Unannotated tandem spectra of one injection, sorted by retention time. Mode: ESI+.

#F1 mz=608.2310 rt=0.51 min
mz=124.0742 int=9
mz=126.0541 int=23
mz=129.1039 int=9
mz=138.0549 int=97
mz=168.0644 int=61
mz=170.0790 int=26
mz=182.0427 int=14
mz=185.1121 int=9
mz=188.0890 int=19
mz=272.0590 int=9
mz=287.1286 int=8
mz=372.9608 int=9
mz=385.0361 int=8
mz=403.1360 int=100
mz=404.1367 int=14
mz=415.0104 int=9
mz=451.9543 int=12
mz=462.0464 int=9
mz=492.2215 int=18
mz=590.1792 int=9
mz=590.2154 int=13
mz=608.2220 int=22

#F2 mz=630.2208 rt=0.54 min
mz=171.0039 int=11
mz=175.1229 int=9
mz=208.9738 int=9
mz=226.0344 int=10
mz=227.0183 int=8
mz=234.0925 int=10
mz=256.0693 int=10
mz=257.0897 int=10
mz=383.1515 int=11
mz=390.0298 int=12
mz=397.1663 int=10
mz=419.9206 int=10
mz=431.1547 int=13
mz=496.1732 int=8
mz=514.2100 int=33
mz=515.2043 int=10
mz=525.1166 int=8
mz=563.5428 int=8
mz=597.0337 int=8
mz=622.0338 int=8
mz=627.8882 int=8
mz=630.2192 int=100

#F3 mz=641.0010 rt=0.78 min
mz=225.0017 int=44
mz=252.2541 int=34
mz=260.1227 int=41
mz=293.0504 int=45
mz=318.0072 int=55
mz=357.9222 int=55
mz=359.0604 int=41
mz=360.4254 int=34
mz=408.8830 int=30
mz=457.9303 int=30
mz=473.5318 int=46
mz=491.9433 int=31
mz=528.2051 int=32
mz=549.7947 int=44
mz=555.0499 int=44
mz=581.9128 int=41
mz=597.9713 int=30
mz=602.0308 int=73
mz=602.0829 int=31
mz=638.1897 int=38
mz=639.2047 int=56
mz=641.0013 int=100

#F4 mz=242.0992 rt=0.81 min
mz=153.0498 int=12
mz=179.1141 int=5
mz=190.9206 int=5
mz=242.0960 int=100

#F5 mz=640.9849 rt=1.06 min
mz=169.0790 int=45
mz=229.0781 int=45
mz=267.0430 int=74
mz=289.9398 int=67
mz=293.0382 int=76
mz=316.9480 int=57
mz=327.2302 int=100
mz=360.1284 int=55
mz=410.4956 int=60
mz=435.9757 int=48
mz=445.1927 int=60
mz=495.9655 int=69
mz=510.2104 int=62
mz=521.1268 int=43
mz=530.9113 int=62
mz=561.9998 int=43
mz=573.1416 int=40
mz=596.7777 int=57
mz=602.0275 int=83
mz=603.0555 int=76
mz=636.3936 int=71
mz=638.9791 int=93

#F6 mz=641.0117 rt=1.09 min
mz=169.9941 int=39
mz=173.1171 int=39
mz=233.9799 int=47
mz=290.9327 int=29
mz=315.0692 int=46
mz=355.9946 int=39
mz=374.8697 int=26
mz=386.4499 int=57
mz=421.4107 int=43
mz=429.8847 int=34
mz=437.9333 int=26
mz=453.9845 int=26
mz=499.4934 int=42
mz=535.8751 int=28
mz=548.0286 int=37
mz=551.9246 int=26
mz=560.9441 int=28
mz=562.0313 int=32
mz=602.0115 int=99
mz=637.9639 int=32
mz=638.1943 int=37
mz=641.0027 int=100

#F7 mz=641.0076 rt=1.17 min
mz=123.0110 int=15
mz=239.0284 int=28
mz=310.0157 int=20
mz=314.9448 int=13
mz=315.9356 int=17
mz=392.0943 int=17
mz=426.7257 int=18
mz=486.9611 int=25
mz=510.2647 int=26
mz=515.7672 int=16
mz=518.0038 int=13
mz=534.6843 int=26
mz=541.0100 int=17
mz=562.0233 int=16
mz=596.9574 int=27
mz=599.0372 int=27
mz=601.9816 int=16
mz=602.0383 int=20
mz=602.9346 int=14
mz=623.2222 int=15
mz=638.1960 int=17
mz=641.0009 int=100

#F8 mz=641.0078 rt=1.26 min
mz=138.0555 int=62
mz=226.9682 int=74
mz=245.1244 int=59
mz=268.9216 int=72
mz=276.0726 int=59
mz=285.9460 int=77
mz=297.9435 int=44
mz=340.2152 int=74
mz=364.1282 int=100
mz=415.1622 int=49
mz=436.7808 int=77
mz=479.9983 int=82
mz=518.0269 int=54
mz=522.0135 int=59
mz=541.9944 int=59
mz=571.0640 int=46
mz=582.0064 int=46
mz=593.3105 int=74
mz=601.9703 int=44
mz=602.0259 int=92
mz=603.0256 int=51
mz=622.7834 int=56

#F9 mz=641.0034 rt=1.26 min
mz=184.9655 int=44
mz=190.9719 int=22
mz=205.9613 int=28
mz=210.9168 int=30
mz=247.2695 int=43
mz=297.0739 int=22
mz=311.8907 int=27
mz=348.9544 int=27
mz=394.9602 int=22
mz=480.0186 int=29
mz=488.7764 int=35
mz=520.0714 int=28
mz=528.1113 int=54
mz=539.9871 int=24
mz=557.1732 int=27
mz=560.1965 int=43
mz=567.0281 int=23
mz=582.4673 int=41
mz=602.0160 int=100
mz=603.0016 int=37
mz=623.6989 int=25
mz=639.1514 int=25

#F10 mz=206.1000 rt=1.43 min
mz=80.9461 int=6
mz=117.0519 int=7
mz=118.0636 int=9
mz=130.0595 int=8
mz=131.0698 int=8
mz=132.0790 int=8
mz=133.0826 int=5
mz=143.0694 int=10
mz=144.0795 int=13
mz=146.0601 int=25
mz=152.9229 int=8
mz=153.9565 int=6
mz=159.0840 int=6
mz=170.0571 int=11
mz=188.0690 int=100
mz=189.0279 int=4
mz=189.0737 int=27
mz=190.1766 int=7

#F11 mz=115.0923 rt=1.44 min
mz=75.0243 int=33
mz=79.0552 int=100
mz=90.9495 int=81
mz=115.0934 int=64

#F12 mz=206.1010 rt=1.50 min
mz=86.9425 int=4
mz=107.9901 int=2
mz=116.9625 int=2
mz=117.0569 int=2
mz=118.0644 int=22
mz=121.1005 int=2
mz=130.0628 int=2
mz=132.0438 int=2
mz=144.0854 int=3
mz=145.0880 int=2
mz=146.0585 int=30
mz=147.0606 int=5
mz=149.1348 int=2
mz=159.0911 int=3
mz=163.9437 int=2
mz=170.0619 int=7
mz=179.1208 int=3
mz=188.0692 int=100
mz=189.0714 int=21

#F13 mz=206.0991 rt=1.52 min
mz=115.0557 int=9
mz=118.0477 int=4
mz=118.0652 int=17
mz=119.0692 int=5
mz=132.0830 int=12
mz=142.0628 int=8
mz=143.0637 int=5
mz=144.0381 int=4
mz=144.0788 int=10
mz=146.0591 int=52
mz=159.0901 int=17
mz=160.0768 int=14
mz=165.9570 int=6
mz=170.0617 int=5
mz=187.0293 int=4
mz=188.0319 int=4
mz=188.0688 int=100
mz=189.0727 int=25
mz=191.0889 int=6
mz=203.1213 int=4
mz=206.1006 int=3

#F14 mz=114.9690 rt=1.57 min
mz=90.9473 int=100

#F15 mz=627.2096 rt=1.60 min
mz=120.8470 int=5
mz=140.9244 int=4
mz=188.0942 int=11
mz=228.9212 int=4
mz=245.9414 int=4
mz=249.9731 int=5
mz=256.0519 int=3
mz=271.9746 int=4
mz=290.9088 int=3
mz=291.9247 int=4
mz=301.0805 int=5
mz=349.9573 int=6
mz=355.0388 int=4
mz=479.9959 int=5
mz=485.4601 int=6
mz=499.0004 int=5
mz=510.9220 int=4
mz=542.0100 int=18
mz=584.9128 int=4
mz=623.0197 int=5
mz=624.0350 int=100
mz=625.0313 int=20

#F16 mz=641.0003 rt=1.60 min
mz=138.0524 int=55
mz=227.9212 int=66
mz=228.9475 int=74
mz=229.0212 int=49
mz=231.9103 int=79
mz=248.9806 int=72
mz=265.9382 int=49
mz=291.0724 int=70
mz=328.9104 int=51
mz=341.0294 int=47
mz=353.9655 int=47
mz=369.9782 int=51
mz=396.9678 int=45
mz=425.1093 int=64
mz=494.8069 int=49
mz=520.7789 int=55
mz=538.0508 int=51
mz=546.0521 int=43
mz=562.0240 int=43
mz=573.7420 int=62
mz=602.0294 int=55
mz=622.0349 int=100

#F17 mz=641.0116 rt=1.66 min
mz=186.9616 int=15
mz=225.0688 int=17
mz=294.9674 int=17
mz=306.0148 int=15
mz=307.9947 int=25
mz=311.9435 int=21
mz=312.9485 int=25
mz=329.8476 int=18
mz=373.9577 int=21
mz=399.7478 int=38
mz=414.9503 int=22
mz=434.9248 int=15
mz=504.9639 int=15
mz=518.0115 int=17
mz=526.7732 int=13
mz=542.7084 int=20
mz=544.9034 int=20
mz=580.4193 int=18
mz=583.0323 int=18
mz=601.8198 int=14
mz=602.0278 int=50
mz=641.0076 int=100

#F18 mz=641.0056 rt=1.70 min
mz=212.0198 int=44
mz=269.0564 int=42
mz=310.1068 int=53
mz=318.8739 int=69
mz=339.2232 int=44
mz=340.0563 int=51
mz=342.0013 int=100
mz=365.4019 int=47
mz=374.0150 int=51
mz=378.0130 int=58
mz=407.0345 int=64
mz=430.3868 int=73
mz=432.4328 int=56
mz=437.9739 int=51
mz=459.9916 int=47
mz=471.7758 int=51
mz=563.4843 int=62
mz=573.4309 int=53
mz=600.7921 int=56
mz=601.8869 int=56
mz=602.0239 int=100
mz=617.9517 int=49

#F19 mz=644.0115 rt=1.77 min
mz=161.0508 int=5
mz=199.0208 int=4
mz=244.9286 int=4
mz=328.8906 int=4
mz=349.0336 int=3
mz=386.1504 int=3
mz=414.8906 int=3
mz=430.1424 int=4
mz=439.9666 int=4
mz=457.9753 int=4
mz=507.5274 int=7
mz=530.8696 int=5
mz=538.9532 int=4
mz=539.9795 int=5
mz=575.9773 int=4
mz=576.0854 int=4
mz=602.0236 int=6
mz=641.0133 int=11
mz=641.1391 int=4
mz=641.2448 int=4
mz=641.9935 int=4
mz=644.0068 int=100

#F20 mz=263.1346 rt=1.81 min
mz=121.1004 int=2
mz=164.0476 int=3
mz=166.1920 int=1
mz=176.0817 int=1
mz=215.0302 int=2
mz=240.1466 int=3
mz=244.8823 int=1
mz=247.1067 int=1
mz=261.0950 int=2
mz=261.1314 int=100
mz=263.1358 int=36

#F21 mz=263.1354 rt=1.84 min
mz=118.9175 int=2
mz=134.9665 int=2
mz=167.0260 int=2
mz=172.0758 int=3
mz=186.0221 int=2
mz=192.1860 int=2
mz=195.0227 int=1
mz=203.0839 int=3
mz=203.1167 int=2
mz=223.0645 int=2
mz=232.7448 int=3
mz=240.9993 int=2
mz=256.8711 int=2
mz=261.1299 int=100
mz=263.1352 int=43

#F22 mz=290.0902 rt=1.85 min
mz=84.0429 int=30
mz=120.0821 int=17
mz=132.0988 int=17
mz=136.0750 int=27
mz=153.0324 int=23
mz=190.1211 int=17
mz=199.0980 int=35
mz=207.0404 int=30
mz=227.0827 int=28
mz=231.0858 int=100
mz=231.1402 int=28
mz=243.0757 int=27
mz=244.0081 int=22
mz=249.1204 int=22
mz=253.0931 int=17
mz=262.9696 int=18
mz=265.0998 int=28
mz=266.9487 int=29
mz=273.1342 int=30
mz=290.0924 int=55

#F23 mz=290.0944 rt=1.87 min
mz=84.9583 int=20
mz=113.0728 int=26
mz=128.0528 int=17
mz=142.0424 int=19
mz=143.9978 int=23
mz=151.0922 int=18
mz=156.0204 int=29
mz=156.0642 int=20
mz=160.9887 int=23
mz=184.0300 int=33
mz=185.0473 int=17
mz=188.0789 int=22
mz=198.9793 int=20
mz=213.0584 int=17
mz=222.0150 int=17
mz=246.9676 int=18
mz=247.1328 int=17
mz=259.1386 int=19
mz=266.0805 int=17
mz=272.0611 int=23
mz=275.0926 int=17
mz=290.0934 int=100

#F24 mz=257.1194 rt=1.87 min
mz=89.0594 int=36
mz=90.0858 int=4
mz=109.1018 int=3
mz=133.0842 int=16
mz=140.1414 int=2
mz=151.1029 int=5
mz=153.0676 int=3
mz=177.1149 int=9
mz=178.1195 int=3
mz=195.1138 int=4
mz=196.0957 int=3
mz=196.1268 int=4
mz=227.0610 int=3
mz=235.0477 int=3
mz=238.7352 int=3
mz=239.1478 int=100
mz=240.1571 int=12
mz=255.1511 int=3
mz=257.1221 int=3

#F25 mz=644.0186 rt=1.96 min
mz=118.9230 int=8
mz=141.0731 int=7
mz=170.0814 int=6
mz=207.1369 int=6
mz=212.9131 int=6
mz=250.7722 int=7
mz=311.8275 int=6
mz=330.9221 int=7
mz=334.9584 int=8
mz=393.0077 int=6
mz=486.5130 int=9
mz=489.5576 int=7
mz=519.9838 int=7
mz=531.3035 int=6
mz=534.0144 int=6
mz=567.7216 int=7
mz=602.0180 int=6
mz=603.0143 int=6
mz=607.1710 int=9
mz=641.0029 int=15
mz=642.2508 int=7
mz=644.0100 int=100

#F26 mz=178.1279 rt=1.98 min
mz=119.0491 int=100
mz=141.9897 int=46
mz=152.9575 int=30

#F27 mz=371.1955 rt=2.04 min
mz=121.1045 int=91
mz=151.0674 int=60
mz=186.0725 int=95
mz=199.0050 int=74
mz=212.0991 int=65
mz=227.9585 int=60
mz=229.9185 int=93
mz=230.9149 int=79
mz=230.9889 int=65
mz=239.0437 int=63
mz=246.9273 int=77
mz=267.9875 int=100
mz=270.1321 int=63
mz=281.1400 int=74
mz=297.8662 int=58
mz=300.1293 int=88
mz=304.8969 int=60
mz=321.7716 int=67
mz=327.9937 int=63
mz=336.2083 int=67
mz=362.1274 int=81
mz=369.1416 int=58

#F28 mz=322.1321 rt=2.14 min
mz=101.0679 int=16
mz=140.0676 int=13
mz=143.1261 int=11
mz=171.1433 int=17
mz=187.0766 int=13
mz=207.0583 int=18
mz=208.0986 int=13
mz=210.0588 int=15
mz=232.0159 int=14
mz=259.0475 int=12
mz=259.1239 int=11
mz=260.1017 int=11
mz=261.3069 int=10
mz=262.1394 int=24
mz=263.1284 int=15
mz=279.1025 int=13
mz=279.9414 int=11
mz=293.0427 int=10
mz=303.1342 int=11
mz=320.0730 int=10
mz=320.1408 int=100
mz=322.1368 int=46

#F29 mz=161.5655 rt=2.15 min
mz=93.9541 int=7
mz=100.9880 int=9
mz=117.0418 int=16
mz=122.0388 int=13
mz=126.0440 int=89
mz=127.0035 int=10
mz=130.0269 int=22
mz=130.0822 int=8
mz=135.0467 int=35
mz=137.0055 int=11
mz=139.0534 int=100
mz=143.0000 int=10
mz=145.0212 int=43
mz=148.0567 int=81
mz=148.9460 int=13

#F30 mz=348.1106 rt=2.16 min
mz=101.0590 int=6
mz=113.0020 int=10
mz=120.0826 int=7
mz=137.9913 int=6
mz=152.0149 int=6
mz=167.0679 int=6
mz=175.0976 int=6
mz=178.1537 int=6
mz=182.0771 int=9
mz=207.0927 int=6
mz=219.0305 int=6
mz=219.1138 int=6
mz=227.2007 int=7
mz=228.1571 int=6
mz=235.0349 int=6
mz=254.1290 int=6
mz=286.7909 int=10
mz=288.0897 int=12
mz=315.1006 int=6
mz=341.2522 int=6
mz=346.1656 int=7
mz=348.1086 int=100

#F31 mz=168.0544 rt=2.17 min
mz=84.9618 int=8
mz=102.9696 int=14
mz=104.0299 int=14
mz=115.0041 int=9
mz=124.0453 int=10
mz=126.0442 int=17
mz=128.1035 int=6
mz=139.0532 int=58
mz=141.8125 int=15
mz=143.9953 int=18
mz=145.0126 int=8
mz=155.0475 int=8
mz=159.0033 int=5
mz=168.0531 int=100

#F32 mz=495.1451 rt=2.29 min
mz=113.0606 int=3
mz=123.9952 int=5
mz=167.0815 int=5
mz=176.8791 int=4
mz=180.0979 int=20
mz=193.0458 int=5
mz=239.0700 int=4
mz=266.9318 int=3
mz=272.1163 int=5
mz=278.0908 int=3
mz=302.1483 int=5
mz=304.9381 int=3
mz=314.7984 int=3
mz=314.8655 int=4
mz=322.0051 int=4
mz=333.0404 int=3
mz=349.1374 int=3
mz=357.2030 int=3
mz=456.5148 int=3
mz=492.1906 int=4
mz=492.2776 int=4
mz=495.1461 int=100

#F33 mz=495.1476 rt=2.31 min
mz=79.0212 int=5
mz=116.0623 int=3
mz=163.0291 int=4
mz=175.1183 int=4
mz=180.1020 int=10
mz=223.0908 int=5
mz=251.0794 int=4
mz=262.0677 int=4
mz=265.1111 int=5
mz=274.0048 int=4
mz=283.0576 int=4
mz=337.1509 int=4
mz=356.0907 int=4
mz=375.2017 int=6
mz=407.1174 int=5
mz=425.8514 int=4
mz=437.0635 int=4
mz=449.2144 int=4
mz=493.0031 int=4
mz=493.1585 int=5
mz=493.2045 int=4
mz=495.1520 int=100

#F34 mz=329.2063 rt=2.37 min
mz=87.0419 int=2
mz=89.0597 int=100
mz=90.0629 int=4
mz=91.0676 int=2
mz=107.0713 int=1
mz=133.0846 int=86
mz=134.0884 int=5
mz=135.0880 int=2
mz=151.0965 int=2
mz=175.0995 int=2
mz=177.1108 int=45
mz=178.1164 int=6
mz=195.1187 int=4
mz=221.1380 int=7
mz=222.1420 int=2
mz=239.1493 int=8
mz=283.1735 int=7
mz=284.1756 int=3
mz=309.2033 int=2
mz=310.1870 int=2
mz=327.2002 int=87
mz=329.2029 int=5

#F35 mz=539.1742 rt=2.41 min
mz=87.0394 int=5
mz=114.9457 int=4
mz=132.0566 int=5
mz=140.0512 int=5
mz=140.0693 int=7
mz=148.1189 int=6
mz=163.0224 int=4
mz=178.0984 int=5
mz=206.0855 int=5
mz=216.0787 int=6
mz=249.9310 int=4
mz=269.0873 int=4
mz=284.1158 int=5
mz=307.0200 int=4
mz=312.0684 int=4
mz=419.2276 int=10
mz=420.2237 int=4
mz=437.2315 int=5
mz=461.0968 int=7
mz=499.0004 int=6
mz=537.2689 int=10
mz=539.1740 int=100

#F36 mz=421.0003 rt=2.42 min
mz=137.0550 int=4
mz=146.0137 int=4
mz=155.0694 int=5
mz=163.0159 int=6
mz=163.1114 int=3
mz=182.9828 int=4
mz=214.0235 int=4
mz=221.0129 int=6
mz=222.9695 int=5
mz=223.0183 int=12
mz=238.9805 int=12
mz=240.9760 int=5
mz=309.7126 int=4
mz=309.9893 int=3
mz=316.1634 int=4
mz=328.9720 int=4
mz=336.7664 int=6
mz=343.1529 int=4
mz=404.1868 int=4
mz=405.1890 int=4
mz=419.0025 int=100
mz=421.0020 int=95

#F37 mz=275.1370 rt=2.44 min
mz=117.0759 int=9
mz=123.0414 int=8
mz=132.0835 int=7
mz=133.9600 int=11
mz=147.0833 int=11
mz=156.0784 int=5
mz=156.0941 int=7
mz=173.0103 int=6
mz=175.1188 int=10
mz=178.0856 int=6
mz=180.9698 int=12
mz=181.0775 int=11
mz=185.1164 int=8
mz=188.0706 int=8
mz=240.0832 int=7
mz=257.1405 int=10
mz=273.0355 int=12
mz=275.1411 int=100

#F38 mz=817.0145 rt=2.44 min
mz=85.0292 int=2
mz=163.0156 int=2
mz=221.0190 int=9
mz=235.9773 int=2
mz=238.9839 int=6
mz=239.0349 int=2
mz=240.9777 int=5
mz=275.0580 int=2
mz=313.0914 int=2
mz=325.9839 int=3
mz=326.9879 int=2
mz=327.9880 int=3
mz=328.1623 int=2
mz=402.9203 int=2
mz=416.9933 int=8
mz=417.9968 int=7
mz=419.0041 int=100
mz=420.0024 int=17
mz=421.0011 int=76
mz=422.0029 int=13
mz=422.9993 int=20
mz=425.0046 int=2

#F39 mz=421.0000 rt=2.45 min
mz=121.0053 int=3
mz=145.0040 int=3
mz=194.0426 int=3
mz=198.9922 int=5
mz=201.0782 int=3
mz=202.9865 int=3
mz=216.1003 int=4
mz=221.0171 int=12
mz=223.0163 int=7
mz=227.2055 int=4
mz=238.9755 int=12
mz=240.9773 int=13
mz=256.9444 int=3
mz=275.1203 int=3
mz=292.1114 int=3
mz=337.0190 int=3
mz=400.9718 int=3
mz=405.1617 int=4
mz=418.2041 int=4
mz=419.0023 int=72
mz=419.1796 int=5
mz=420.9998 int=100

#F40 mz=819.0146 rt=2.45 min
mz=103.0780 int=2
mz=203.0081 int=3
mz=221.0208 int=6
mz=223.0150 int=4
mz=237.9936 int=2
mz=238.9841 int=7
mz=240.9816 int=3
mz=267.1708 int=2
mz=413.2380 int=3
mz=418.4934 int=3
mz=419.0048 int=84
mz=420.0077 int=11
mz=420.9329 int=3
mz=421.0016 int=100
mz=422.0051 int=11
mz=422.9984 int=34
mz=423.9982 int=4
mz=424.9988 int=4
mz=436.1082 int=3
mz=472.9654 int=2
mz=606.3293 int=2
mz=617.0298 int=3

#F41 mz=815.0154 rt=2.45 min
mz=141.0654 int=5
mz=171.1037 int=5
mz=221.0170 int=13
mz=223.0162 int=6
mz=226.0441 int=5
mz=228.9862 int=6
mz=238.9870 int=15
mz=240.9840 int=6
mz=277.0718 int=5
mz=295.0164 int=8
mz=296.9659 int=6
mz=313.0499 int=7
mz=385.0368 int=5
mz=409.7482 int=5
mz=416.0005 int=8
mz=417.9924 int=9
mz=419.0024 int=100
mz=419.9998 int=9
mz=421.0016 int=95
mz=422.0087 int=17
mz=422.9967 int=9
mz=497.9971 int=6

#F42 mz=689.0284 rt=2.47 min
mz=156.0111 int=7
mz=179.0170 int=7
mz=221.0194 int=18
mz=238.9852 int=17
mz=240.9801 int=16
mz=271.0251 int=8
mz=272.0074 int=11
mz=281.0630 int=7
mz=293.0161 int=78
mz=308.9705 int=8
mz=363.0110 int=8
mz=415.2103 int=7
mz=418.9587 int=8
mz=419.0020 int=100
mz=420.0090 int=27
mz=421.0016 int=77
mz=422.9971 int=38
mz=434.3167 int=7
mz=459.3896 int=9
mz=495.4420 int=9
mz=511.0251 int=9
mz=666.9748 int=8

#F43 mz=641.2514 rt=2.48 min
mz=89.0595 int=18
mz=133.0849 int=24
mz=134.0883 int=1
mz=156.0107 int=11
mz=157.0146 int=1
mz=175.0918 int=1
mz=177.1131 int=10
mz=178.1174 int=1
mz=221.1371 int=2
mz=239.1502 int=2
mz=265.1638 int=2
mz=271.0318 int=12
mz=272.0343 int=1
mz=273.0291 int=1
mz=283.1723 int=3
mz=327.2025 int=2
mz=370.1370 int=1
mz=371.2269 int=100
mz=372.2290 int=16
mz=373.2350 int=2
mz=602.0226 int=1

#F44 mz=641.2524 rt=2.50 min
mz=89.0594 int=17
mz=90.0639 int=2
mz=133.0854 int=26
mz=134.0927 int=1
mz=156.0111 int=12
mz=157.0144 int=1
mz=158.0021 int=2
mz=177.1128 int=14
mz=221.1377 int=3
mz=239.1461 int=1
mz=265.1636 int=1
mz=271.0324 int=13
mz=272.0302 int=2
mz=273.0264 int=2
mz=327.1949 int=3
mz=371.2273 int=100
mz=372.2296 int=27
mz=373.2316 int=1
mz=551.6639 int=1

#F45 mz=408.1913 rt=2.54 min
mz=349.1826 int=59
mz=350.1865 int=9
mz=351.1868 int=3
mz=408.1929 int=100

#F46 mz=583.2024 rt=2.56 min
mz=103.0374 int=9
mz=138.1252 int=7
mz=164.9808 int=9
mz=166.9980 int=8
mz=205.1273 int=9
mz=217.9831 int=7
mz=224.9356 int=8
mz=303.1296 int=8
mz=304.0956 int=7
mz=341.1917 int=7
mz=355.1555 int=9
mz=382.0744 int=8
mz=393.0295 int=7
mz=423.8900 int=8
mz=454.2027 int=10
mz=463.2446 int=11
mz=475.1112 int=7
mz=483.2727 int=7
mz=558.0139 int=25
mz=568.2627 int=10
mz=581.0055 int=8
mz=583.1972 int=100

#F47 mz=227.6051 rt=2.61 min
mz=81.0537 int=5
mz=89.0549 int=7
mz=99.0816 int=6
mz=105.1012 int=5
mz=139.0514 int=19
mz=145.0184 int=23
mz=153.0501 int=6
mz=161.0648 int=56
mz=163.0277 int=41
mz=163.1138 int=6
mz=168.1060 int=5
mz=174.0697 int=8
mz=181.0322 int=11
mz=183.0782 int=77
mz=184.0793 int=5
mz=189.0431 int=32
mz=190.0457 int=7
mz=196.0829 int=9
mz=205.0898 int=100
mz=207.0535 int=30
mz=218.0994 int=11
mz=225.0675 int=19

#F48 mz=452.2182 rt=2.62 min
mz=393.2085 int=58
mz=394.2113 int=12
mz=452.2175 int=100

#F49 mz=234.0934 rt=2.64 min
mz=126.0444 int=6
mz=139.0471 int=7
mz=139.0692 int=6
mz=148.0520 int=7
mz=149.0108 int=5
mz=151.0344 int=8
mz=152.0594 int=17
mz=159.0508 int=7
mz=161.0642 int=24
mz=163.0286 int=5
mz=177.0412 int=11
mz=181.0583 int=6
mz=182.0651 int=10
mz=183.0756 int=26
mz=189.8378 int=6
mz=196.0410 int=6
mz=205.0860 int=16
mz=207.0513 int=9
mz=207.0842 int=5
mz=218.0918 int=6
mz=221.0372 int=6
mz=234.0950 int=100

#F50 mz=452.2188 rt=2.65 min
mz=393.2090 int=48
mz=394.2123 int=9
mz=452.2173 int=100

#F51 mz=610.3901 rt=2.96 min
mz=87.0436 int=3
mz=89.0593 int=30
mz=90.0637 int=1
mz=131.0698 int=2
mz=133.0853 int=30
mz=134.0885 int=3
mz=175.0946 int=1
mz=177.1112 int=13
mz=178.1132 int=2
mz=221.1378 int=3
mz=265.1647 int=2
mz=309.1895 int=1
mz=353.2155 int=2
mz=547.3347 int=1
mz=591.3586 int=47
mz=592.3614 int=12
mz=593.3625 int=3
mz=608.3849 int=100
mz=610.3925 int=7

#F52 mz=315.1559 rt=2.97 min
mz=89.0595 int=9
mz=133.0844 int=4
mz=145.0174 int=6
mz=161.0653 int=4
mz=163.0264 int=3
mz=166.0892 int=6
mz=174.0733 int=3
mz=183.0770 int=6
mz=189.0460 int=5
mz=196.0860 int=4
mz=205.0853 int=3
mz=207.0536 int=5
mz=218.0974 int=5
mz=233.0694 int=8
mz=240.1109 int=5
mz=249.1149 int=2
mz=251.0806 int=11
mz=271.1298 int=3
mz=277.0963 int=7
mz=293.1433 int=10
mz=303.1136 int=4
mz=315.1556 int=100

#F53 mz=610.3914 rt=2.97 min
mz=87.0431 int=3
mz=89.0591 int=32
mz=90.0627 int=2
mz=107.0686 int=1
mz=131.0688 int=2
mz=133.0854 int=34
mz=134.0899 int=3
mz=177.1113 int=11
mz=178.1146 int=2
mz=221.1382 int=2
mz=265.1642 int=2
mz=309.1931 int=1
mz=353.2128 int=1
mz=547.3336 int=1
mz=591.3602 int=43
mz=592.3636 int=11
mz=593.3578 int=3
mz=608.3853 int=100
mz=610.3894 int=7

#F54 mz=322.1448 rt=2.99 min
mz=121.0878 int=7
mz=131.0677 int=7
mz=136.0767 int=28
mz=147.0368 int=14
mz=158.0603 int=9
mz=164.0686 int=64
mz=175.0337 int=10
mz=176.9892 int=8
mz=181.0623 int=31
mz=182.0831 int=16
mz=187.1101 int=7
mz=203.0783 int=9
mz=205.0939 int=19
mz=210.1155 int=8
mz=227.1065 int=7
mz=249.1107 int=8
mz=251.0714 int=7
mz=277.0926 int=8
mz=278.1048 int=10
mz=285.1450 int=8
mz=298.0871 int=8
mz=322.1471 int=100

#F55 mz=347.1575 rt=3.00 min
mz=83.0866 int=5
mz=111.8478 int=6
mz=133.0729 int=3
mz=134.0656 int=4
mz=148.0789 int=5
mz=149.0416 int=4
mz=161.0456 int=3
mz=182.0515 int=5
mz=199.1734 int=3
mz=202.9160 int=4
mz=204.0639 int=18
mz=205.0173 int=7
mz=250.9774 int=5
mz=258.0526 int=4
mz=262.1271 int=3
mz=267.1580 int=4
mz=289.0491 int=3
mz=293.0607 int=8
mz=299.1797 int=4
mz=345.1572 int=5
mz=345.1801 int=5
mz=347.1570 int=100

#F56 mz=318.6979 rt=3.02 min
mz=80.0550 int=22
mz=87.0440 int=5
mz=89.0592 int=100
mz=90.0616 int=10
mz=102.0670 int=22
mz=107.0693 int=5
mz=111.0729 int=5
mz=115.0760 int=3
mz=124.0798 int=20
mz=131.0687 int=3
mz=133.0851 int=98
mz=134.0890 int=6
mz=146.0925 int=12
mz=155.0987 int=17
mz=164.1024 int=3
mz=175.0927 int=3
mz=177.1115 int=33
mz=178.1102 int=4
mz=196.0958 int=5
mz=199.1237 int=7
mz=221.1359 int=13
mz=283.1786 int=3

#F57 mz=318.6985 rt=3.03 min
mz=80.0538 int=10
mz=87.0432 int=2
mz=89.0594 int=100
mz=90.0640 int=10
mz=102.0677 int=25
mz=107.0682 int=2
mz=111.0732 int=3
mz=124.0804 int=16
mz=132.0725 int=2
mz=133.0847 int=93
mz=134.0891 int=8
mz=142.0916 int=2
mz=146.0942 int=6
mz=155.0984 int=31
mz=164.1023 int=2
mz=168.1046 int=4
mz=175.0936 int=3
mz=177.1120 int=30
mz=195.1208 int=3
mz=199.1260 int=6
mz=221.1375 int=8
mz=243.1568 int=3

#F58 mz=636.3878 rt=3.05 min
mz=87.0425 int=11
mz=89.0593 int=90
mz=90.0630 int=7
mz=131.0690 int=7
mz=133.0852 int=100
mz=134.0864 int=5
mz=175.0948 int=7
mz=177.1122 int=57
mz=178.1140 int=5
mz=221.1364 int=17
mz=265.1627 int=10
mz=283.1826 int=3
mz=309.1887 int=8
mz=327.2012 int=5
mz=353.2140 int=7
mz=371.2284 int=4
mz=397.2438 int=8
mz=415.2543 int=4
mz=441.2686 int=9
mz=547.3202 int=4
mz=591.3634 int=4
mz=636.3879 int=43

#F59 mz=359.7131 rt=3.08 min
mz=80.0539 int=6
mz=89.0587 int=100
mz=133.0848 int=58
mz=144.0751 int=44
mz=145.0144 int=8
mz=166.0895 int=52
mz=177.1125 int=38
mz=188.1027 int=19
mz=189.0455 int=10
mz=207.0532 int=15
mz=210.1138 int=35
mz=218.0966 int=14
mz=221.1400 int=18
mz=232.1292 int=18
mz=233.0678 int=13
mz=251.0768 int=10
mz=254.1447 int=7
mz=277.0901 int=14
mz=337.1648 int=14
mz=337.6672 int=10
mz=351.1986 int=31
mz=351.6990 int=18

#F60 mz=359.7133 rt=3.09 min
mz=89.0593 int=100
mz=133.0846 int=60
mz=134.0879 int=6
mz=144.0776 int=24
mz=145.0203 int=6
mz=161.0605 int=7
mz=166.0890 int=50
mz=177.1127 int=25
mz=188.1018 int=38
mz=189.0432 int=6
mz=196.0848 int=9
mz=207.0546 int=16
mz=210.1155 int=23
mz=218.0961 int=7
mz=232.1277 int=10
mz=233.0654 int=6
mz=251.0765 int=9
mz=254.1476 int=6
mz=277.0956 int=10
mz=337.1735 int=19
mz=337.6687 int=10
mz=351.2040 int=22

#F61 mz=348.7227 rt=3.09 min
mz=80.0547 int=8
mz=89.0591 int=100
mz=90.0624 int=6
mz=102.0674 int=7
mz=111.0738 int=5
mz=124.0819 int=9
mz=133.0848 int=75
mz=144.0766 int=21
mz=146.0949 int=10
mz=155.0990 int=18
mz=164.1040 int=5
mz=166.0889 int=10
mz=168.1023 int=5
mz=177.1127 int=59
mz=188.1029 int=11
mz=199.1232 int=10
mz=221.1391 int=13
mz=232.1308 int=6
mz=243.1495 int=9
mz=265.1658 int=6
mz=340.2056 int=10
mz=347.1714 int=6

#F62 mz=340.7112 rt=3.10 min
mz=80.0549 int=14
mz=87.0419 int=3
mz=89.0590 int=100
mz=90.0631 int=3
mz=91.0638 int=2
mz=102.0671 int=19
mz=107.0682 int=2
mz=111.0722 int=5
mz=124.0805 int=27
mz=131.0626 int=2
mz=133.0858 int=72
mz=142.0893 int=2
mz=146.0938 int=11
mz=155.0990 int=19
mz=164.1032 int=2
mz=177.1122 int=34
mz=178.1179 int=3
mz=186.1149 int=2
mz=199.1249 int=13
mz=221.1393 int=5
mz=265.1649 int=2
mz=283.1753 int=2

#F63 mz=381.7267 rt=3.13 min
mz=80.0546 int=10
mz=89.0591 int=100
mz=133.0850 int=89
mz=144.0770 int=59
mz=166.0886 int=36
mz=175.0959 int=10
mz=177.1103 int=55
mz=188.1027 int=62
mz=189.1040 int=9
mz=207.0541 int=12
mz=210.1166 int=24
mz=221.1396 int=48
mz=232.1287 int=37
mz=233.0706 int=13
mz=254.1434 int=16
mz=276.1558 int=10
mz=277.0981 int=18
mz=359.1884 int=11
mz=362.7274 int=16
mz=363.2212 int=11
mz=373.2158 int=77
mz=373.7164 int=23

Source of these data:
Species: Homo sapiens
MS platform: maXis
Study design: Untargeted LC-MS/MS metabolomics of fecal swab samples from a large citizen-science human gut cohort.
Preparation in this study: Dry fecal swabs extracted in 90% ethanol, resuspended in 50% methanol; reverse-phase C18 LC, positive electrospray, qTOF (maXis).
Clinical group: unhealthy (not otherwise specified)
Extract: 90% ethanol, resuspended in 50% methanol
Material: feces
Title: AmericanGut3K dataset
Repository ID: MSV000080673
